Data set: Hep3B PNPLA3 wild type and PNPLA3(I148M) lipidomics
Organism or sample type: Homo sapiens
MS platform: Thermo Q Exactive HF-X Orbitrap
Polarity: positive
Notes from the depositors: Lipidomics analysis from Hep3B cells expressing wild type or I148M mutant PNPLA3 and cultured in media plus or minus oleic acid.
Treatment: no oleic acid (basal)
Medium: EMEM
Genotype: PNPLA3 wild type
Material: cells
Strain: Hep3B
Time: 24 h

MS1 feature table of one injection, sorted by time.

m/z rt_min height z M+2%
869.699 20.38 6.3e6 1 28
1667.506 20.38 4.0e6 1 78
856.042 20.38 3.0e6 - -
1002.848 20.38 2.8e6 - -
718.646 20.38 2.8e6 - -
881.747 20.38 2.4e6 - -
857.059 20.38 1.8e6 - -
703.654 20.38 1.3e6 - -
627.534 20.40 3.0e6 1 -
663.453 20.40 2.3e6 - -
658.595 20.40 1.8e6 - -
732.548 20.40 8.9e5 - -
234.097 20.40 8.7e5 - -
703.625 20.41 6.1e6 - -
745.656 20.41 5.7e6 - -
815.708 20.41 4.2e6 1 -
895.714 20.41 3.9e6 1 -
956.826 20.41 3.7e6 1 -
1757.551 20.41 3.2e6 1 78
922.732 20.41 2.0e6 - -
1425.052 20.41 1.6e6 1 -
883.774 20.41 1.5e6 - -
1783.567 20.41 1.4e6 1 108
892.949 20.41 1.4e6 - -
835.757 20.41 1.3e6 - -
941.828 20.41 1.3e6 - -
338.341 20.41 1.1e6 - -
419.315 20.43 1.2e6 - -
702.536 20.43 1.1e6 - -
808.738 20.43 1.1e6 - -
452.394 20.43 7.0e5 - -
976.832 20.44 6.5e6 1 -
909.729 20.44 3.0e6 - -
944.826 20.44 2.9e6 1 -
684.611 20.44 2.2e6 - -
759.672 20.44 2.1e6 1 -
1724.491 20.44 1.2e6 - -
384.325 20.44 9.5e5 - -
1734.557 20.46 6.4e6 1 -
1693.523 20.46 5.2e6 1 73
1745.552 20.46 4.6e6 1 82
1028.864 20.46 3.2e6 1 -
604.537 20.46 2.5e6 - -
724.604 20.46 2.3e6 - -
369.351 20.46 1.5e6 - -
1738.507 20.46 1.3e6 - -
617.550 20.46 1.2e6 - -
204.098 20.46 9.7e5 - -
730.659 20.46 8.9e5 - -
855.426 20.47 3.8e6 - -
870.239 20.47 3.5e6 - -
871.256 20.47 2.2e6 - -
1712.494 20.47 2.0e6 1 -
856.416 20.47 2.0e6 - -
905.834 20.47 1.7e6 - -
215.692 20.47 1.3e6 - -
1698.481 20.47 1.0e6 1 -
760.582 20.49 1.1e6 - -
215.943 20.49 1.0e6 - -
215.948 20.49 7.6e5 - -
313.273 20.49 6.7e5 - -
591.534 20.50 5.8e6 1 -
1660.461 20.50 5.5e6 1 71
1686.474 20.50 4.3e6 1 73
209.188 20.50 1.6e6 - -
215.698 20.50 1.2e6 - -
701.582 20.50 1.2e6 - -
663.639 20.50 1.1e6 - -
829.743 20.52 4.2e6 - -
843.887 20.52 4.1e6 - -
844.904 20.52 2.5e6 - -
830.728 20.52 2.4e6 - -
700.606 20.52 1.7e6 - -
1770.558 20.52 1.6e6 1 -
948.898 20.52 1.3e6 - -
209.439 20.52 1.2e6 - -
209.194 20.52 1.2e6 - -
217.104 20.52 9.2e5 - -
1634.442 20.53 2.3e6 1 -
214.420 20.53 1.8e6 - -
817.546 20.53 1.7e6 - -
804.047 20.53 1.6e6 - -
627.534 20.53 1.3e6 - -
968.883 20.53 1.2e6 - -
352.245 20.53 9.0e5 - -
1603.475 20.55 5.4e6 1 46
565.515 20.55 4.8e6 1 -
866.778 20.55 4.5e6 1 -
929.759 20.55 3.3e6 1 -
482.404 20.55 1.3e6 - -
965.834 20.55 9.6e5 - -
732.549 20.55 8.5e5 - -
338.341 20.55 7.8e5 - -
831.683 20.56 2.9e6 1 -
702.650 20.56 2.4e6 - -
419.315 20.56 1.5e6 - -
644.494 20.56 1.3e6 - -
893.756 20.58 3.8e6 - -
983.804 20.58 3.5e6 - -
759.672 20.58 1.6e6 - -
717.614 20.58 1.1e6 - -
679.634 20.58 9.5e5 - -
394.352 20.58 7.9e5 - -
231.093 20.58 6.6e5 - -
973.762 20.59 6.2e6 1 32
1008.857 20.59 5.8e6 1 -
1005.862 20.59 4.0e6 1 25
1888.633 20.59 3.5e6 1 -
994.878 20.59 2.4e6 - -
274.274 20.59 2.1e6 - -
1797.585 20.59 2.1e6 1 68
935.804 20.59 2.1e6 1 -
679.566 20.59 2.0e6 - -
961.494 20.59 1.8e6 1 -
944.288 20.59 1.7e6 - -
945.278 20.59 1.1e6 - -
238.203 20.59 9.4e5 - -
707.605 20.59 9.2e5 - -
238.210 20.59 8.2e5 - -
468.389 20.59 7.9e5 - -
637.624 20.59 7.6e5 - -
1861.615 20.61 2.3e6 1 99
729.658 20.61 2.0e6 - -
1774.580 20.61 1.3e6 - -
630.618 20.61 1.0e6 - -
246.101 20.61 9.9e5 - -
940.830 20.62 6.4e6 1 33
947.745 20.62 5.9e6 1 22
653.550 20.62 4.9e6 1 -
982.841 20.62 4.4e6 - -
1835.600 20.62 2.3e6 1 109
969.864 20.62 1.9e6 - -
658.510 20.62 1.6e6 - -
725.687 20.62 1.4e6 - -
615.487 20.62 9.1e5 - -
919.771 20.62 9.0e5 - -
747.663 20.62 7.9e5 - -
1004.862 20.64 4.3e6 - -
935.123 20.64 1.5e6 - -
918.620 20.64 1.5e6 - -
919.611 20.64 1.1e6 - -
936.139 20.64 1.1e6 - -
680.480 20.64 1.0e6 - -
282.279 20.64 9.5e5 - -
1811.599 20.65 3.6e6 1 -
666.658 20.65 1.7e6 - -
966.849 20.65 1.6e6 - -
923.744 20.67 4.6e6 1 -
943.842 20.67 2.0e6 - -
1573.384 20.68 6.4e6 1 -
1785.582 20.68 4.8e6 1 -
897.733 20.68 4.8e6 1 -
917.829 20.69 4.9e6 1 -
219.196 20.69 4.3e6 - -
219.202 20.69 3.4e6 - -
859.775 20.69 2.7e6 - -
219.453 20.69 2.3e6 - -
1715.511 20.71 5.3e6 1 -
870.244 20.71 5.0e6 - -
1759.570 20.71 4.9e6 1 -
214.420 20.71 4.7e6 - -
859.107 20.72 4.4e6 - -
214.423 20.74 6.0e6 - -
851.234 20.74 3.7e6 - -
212.943 20.74 2.5e6 - -
302.794 20.74 2.0e6 - -
906.811 20.75 5.8e6 1 -
844.563 20.75 5.2e6 - -
212.692 20.75 4.4e6 - -
212.698 20.75 3.1e6 - -
212.949 20.75 2.5e6 - -
871.714 20.77 3.0e6 - -
1688.493 20.78 4.6e6 1 78
209.404 20.78 2.1e6 - -
302.788 20.78 1.5e6 - -
817.882 20.80 4.4e6 - -
206.188 20.80 2.7e6 - -
818.874 20.80 2.5e6 - -
206.439 20.80 2.3e6 - -
206.445 20.80 2.0e6 - -
1662.465 20.81 6.4e6 1 -
845.699 20.83 4.6e6 1 30
966.847 20.84 6.4e6 1 -
914.816 20.84 3.7e6 - -
1761.583 20.84 3.3e6 - -
526.431 20.84 2.2e6 - -
1645.523 20.84 2.0e6 - -
601.518 20.84 1.9e6 - -
1671.537 20.86 6.1e6 1 54
575.503 20.86 5.8e6 1 -
932.823 20.86 4.3e6 1 -
897.731 20.86 3.4e6 - -
876.900 20.86 3.3e6 - -
876.700 20.86 3.1e6 - -
274.274 20.86 3.1e6 - -
1715.508 20.86 2.8e6 - -
666.658 20.86 1.7e6 - -
872.717 20.86 1.3e6 - -
1698.555 20.87 5.6e6 1 30
1723.568 20.87 4.3e6 1 86
888.800 20.87 3.1e6 1 -
869.259 20.87 1.8e6 - -
1788.604 20.87 1.7e6 - -
884.442 20.87 1.4e6 - -
1749.582 20.89 2.8e6 1 77
862.785 20.90 5.9e6 1 -
843.741 20.90 5.5e6 1 -
1646.527 20.90 2.0e6 - -
1004.864 20.90 1.5e6 - -
725.608 20.90 1.1e6 - -
537.535 20.90 8.8e5 - -
631.565 20.90 6.5e5 - -
921.786 20.92 4.2e6 1 -
933.787 20.92 3.5e6 1 38
1363.203 20.92 3.4e6 - -
699.603 20.92 3.0e6 - -
1005.863 20.92 1.8e6 - -
960.807 20.92 1.7e6 - -
629.550 20.92 1.6e6 - -
482.405 20.92 1.4e6 - -
644.494 20.92 1.1e6 - -
1703.512 20.92 1.1e6 - -
565.565 20.92 1.1e6 - -
302.794 20.92 1.0e6 - -
408.368 20.92 8.7e5 - -
352.245 20.92 8.7e5 - -
907.771 20.93 3.8e6 1 -
1775.603 20.93 3.2e6 1 75
1801.615 20.93 1.9e6 1 -
1789.611 20.93 1.8e6 1 62
1827.630 20.93 1.2e6 1 -
702.535 20.93 1.2e6 - -
760.582 20.93 1.2e6 - -
204.098 20.93 8.3e5 - -
571.460 20.93 8.0e5 - -
914.817 20.95 6.0e6 1 -
911.745 20.95 5.3e6 1 27
1697.553 20.95 3.9e6 - -
932.859 20.95 3.7e6 1 -
836.769 20.95 3.6e6 1 -
898.637 20.95 2.6e6 - -
883.096 20.95 2.5e6 - -
891.717 20.95 2.3e6 - -
899.656 20.95 1.6e6 - -
884.085 20.95 1.5e6 - -
713.655 20.95 1.1e6 1 -
222.706 20.95 1.0e6 - -
222.700 20.95 1.0e6 - -
686.658 20.95 9.1e5 - -
222.951 20.95 8.3e5 - -
1743.542 20.96 3.2e6 - -
684.611 20.96 2.3e6 - -
589.518 20.96 1.9e6 - -
1027.911 20.96 1.2e6 - -
1752.598 20.96 1.1e6 - -
400.320 20.96 6.4e5 - -
716.633 20.98 5.4e6 1 -
665.654 20.98 4.4e6 - -
865.705 20.98 3.7e6 - -
978.847 20.98 3.4e6 1 -
864.327 20.98 1.4e6 - -
216.202 20.98 1.2e6 - -
216.453 20.98 7.9e5 - -
708.608 20.98 5.3e5 - -
857.416 20.99 4.8e6 - -
872.283 20.99 4.7e6 - -
1563.398 20.99 3.2e6 1 56
873.298 20.99 3.1e6 - -
858.404 20.99 2.9e6 - -
1716.521 20.99 2.7e6 1 82
216.196 20.99 1.6e6 - -
680.479 20.99 1.1e6 - -
663.639 20.99 1.0e6 - -
216.447 20.99 9.3e5 - -
600.467 20.99 9.1e5 - -
859.394 20.99 8.2e5 - -
688.520 20.99 8.0e5 - -
563.503 21.01 5.3e6 1 -
1537.386 21.01 1.6e6 1 53
760.672 21.01 1.3e6 - -
664.457 21.01 1.2e6 - -
282.279 21.01 1.1e6 - -
546.284 21.01 8.2e5 - -
1690.507 21.02 2.1e6 1 78
845.936 21.02 1.9e6 - -
1645.522 21.02 1.7e6 1 65
570.457 21.02 1.6e6 - -
832.716 21.02 1.0e6 - -
209.943 21.02 7.7e5 - -
209.948 21.02 7.5e5 - -
537.487 21.04 3.3e6 1 -
630.618 21.04 2.1e6 1 -
1665.500 21.04 2.0e6 - -
1803.620 21.04 1.5e6 - -
950.911 21.04 1.1e6 - -
934.791 21.04 1.1e6 - -
723.511 21.04 7.5e5 - -
679.634 21.04 7.5e5 - -
724.604 21.05 2.9e6 - -
1032.894 21.05 1.6e6 1 -
914.888 21.05 1.3e6 - -
1001.792 21.05 1.3e6 1 -
707.605 21.05 1.1e6 - -
730.659 21.05 9.6e5 - -
234.097 21.05 7.6e5 - -
468.389 21.05 7.2e5 - -
985.819 21.07 4.4e6 1 -
1008.884 21.07 3.4e6 1 54
759.672 21.07 1.9e6 - -
725.687 21.07 1.7e6 - -
700.606 21.07 1.6e6 - -
1036.888 21.07 1.2e6 1 -
721.587 21.07 8.4e5 - -
504.040 21.07 6.1e5 - -
667.662 21.07 4.9e5 - -
742.649 21.08 4.5e6 1 -
271.151 21.08 1.2e6 - -
996.890 21.08 9.4e5 - -
1028.916 21.08 6.5e5 - -
815.700 21.08 4.8e5 - -
959.803 21.09 5.8e6 1 30
975.777 21.09 2.1e6 1 -
419.315 21.09 1.6e6 - -
994.878 21.09 1.4e6 1 -
218.211 21.09 7.0e5 - -
256.263 21.09 5.2e5 - -
986.874 21.11 6.1e6 1 -
951.777 21.11 4.4e6 1 -
968.866 21.11 2.8e6 1 35
704.630 21.11 1.5e6 - -
614.483 21.11 1.5e6 - -
512.415 21.11 1.0e6 - -
226.951 21.11 7.5e5 - -
313.143 21.11 6.9e5 - -
1843.661 21.13 3.8e6 1 81
1842.650 21.13 2.1e6 - -
967.880 21.13 1.9e6 - -
604.602 21.13 1.6e6 - -
565.565 21.13 8.1e5 - -
946.876 21.14 4.6e6 1 -
896.924 21.14 3.7e6 1 -
857.756 21.14 1.3e6 - -
1796.581 21.16 5.3e6 1 71
912.840 21.16 5.2e6 - -
683.608 21.16 4.6e6 - -
887.807 21.16 1.7e6 - -
1770.568 21.17 4.1e6 1 95
226.203 21.17 2.5e6 - -
226.210 21.17 1.9e6 - -
226.461 21.17 1.3e6 - -
1744.554 21.21 5.6e6 1 103
214.424 21.21 4.8e6 - -
219.700 21.21 3.9e6 - -
219.951 21.21 2.4e6 - -
219.957 21.21 1.9e6 - -
302.790 21.21 1.4e6 - -
899.744 21.23 6.5e6 1 24
219.706 21.23 3.0e6 - -
880.300 21.23 2.2e6 - -
384.325 21.23 1.3e6 - -
852.353 21.26 2.3e6 - -
1475.368 21.27 3.2e6 1 89
213.196 21.27 3.0e6 - -
213.202 21.27 2.9e6 - -
853.273 21.27 2.4e6 - -
964.920 21.27 1.8e6 - -
717.613 21.27 1.5e6 - -
861.148 21.29 2.7e6 - -
846.554 21.29 2.6e6 - -
980.863 21.29 1.4e6 - -
1507.342 21.29 1.2e6 - -
1728.603 21.29 1.1e6 - -
608.568 21.29 1.0e6 - -
845.562 21.30 4.3e6 - -
860.133 21.30 4.3e6 - -
1449.356 21.30 3.7e6 1 57
1315.200 21.30 2.4e6 1 -
850.785 21.30 2.1e6 - -
1455.311 21.30 1.6e6 - -
1886.743 21.30 1.4e6 - -
1527.400 21.30 1.2e6 1 -
994.879 21.30 8.0e5 - -
313.273 21.30 6.6e5 - -
614.586 21.32 3.5e6 1 -
1237.155 21.32 3.3e6 1 53
1859.724 21.32 2.4e6 1 -
1195.116 21.32 2.4e6 1 -
1834.711 21.32 2.3e6 - -
910.791 21.32 2.0e6 - -
257.226 21.32 1.8e6 - -
1833.707 21.32 1.3e6 - -
259.242 21.32 1.2e6 - -
1268.128 21.32 9.2e5 - -
201.164 21.32 6.5e5 - -
1289.187 21.33 4.6e6 1 54
968.866 21.33 2.2e6 1 -
1216.095 21.33 1.8e6 1 -
243.211 21.33 1.7e6 - -
697.588 21.33 1.6e6 - -
1341.217 21.33 1.5e6 1 -
